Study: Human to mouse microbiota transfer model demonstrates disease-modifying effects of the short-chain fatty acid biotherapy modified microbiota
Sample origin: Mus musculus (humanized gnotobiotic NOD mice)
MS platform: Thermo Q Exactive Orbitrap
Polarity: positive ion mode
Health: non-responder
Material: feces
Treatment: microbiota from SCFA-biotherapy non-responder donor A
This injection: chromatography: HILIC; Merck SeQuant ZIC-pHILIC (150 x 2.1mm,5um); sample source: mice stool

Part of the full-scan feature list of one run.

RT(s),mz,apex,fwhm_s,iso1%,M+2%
227,269.1753,2.2e6,36,-,-
227,543.2823,1.7e6,29,-,-
227,592.3721,1.4e6,41,-,-
227,358.2706,1.3e6,20,-,-
227,790.4923,9.7e5,24,-,-
227,463.3452,9.6e5,7,-,-
228,300.2901,3.4e6,55,-,-
228,501.3078,2.1e6,27,-,-
228,402.3453,1.1e6,66,-,-
229,636.9009,1.2e6,33,-,-
229,456.3196,1.1e6,17,-,-
229,558.4012,9.5e5,37,-,-
230,426.3578,1.4e6,50,-,-
230,746.4655,1.3e6,44,65,-
230,396.2754,1.2e6,32,-,-
230,317.3249,1.0e6,44,-,-
231,158.1544,2.9e6,23,-,-
231,550.3432,2.6e6,23,31,-
232,504.3706,3.4e6,56,-,-
232,647.5099,2.7e6,32,-,-
232,681.4830,1.4e6,30,-,-
232,702.9406,1.1e6,52,-,-
232,454.2625,9.6e5,27,-,-
232,495.3673,9.3e5,26,-,-
233,633.3562,3.4e6,50,-,-
233,195.1386,1.4e6,76,-,-
233,469.3333,1.2e6,42,-,-
233,554.3436,1.0e6,28,-,-
233,424.3666,9.5e5,46,-,-
233,319.1912,8.8e5,15,-,-
234,464.3143,3.7e6,57,-,-
234,228.1963,3.6e6,28,-,-
234,401.2658,1.6e6,42,-,-
234,541.2673,1.2e6,18,-,-
234,828.5183,9.7e5,39,-,-
235,489.3128,3.1e6,26,-,-
235,255.1596,9.9e5,21,-,-
235,551.3091,9.8e5,24,-,-
235,406.2340,9.1e5,19,-,-
236,346.1686,3.5e6,30,16,-
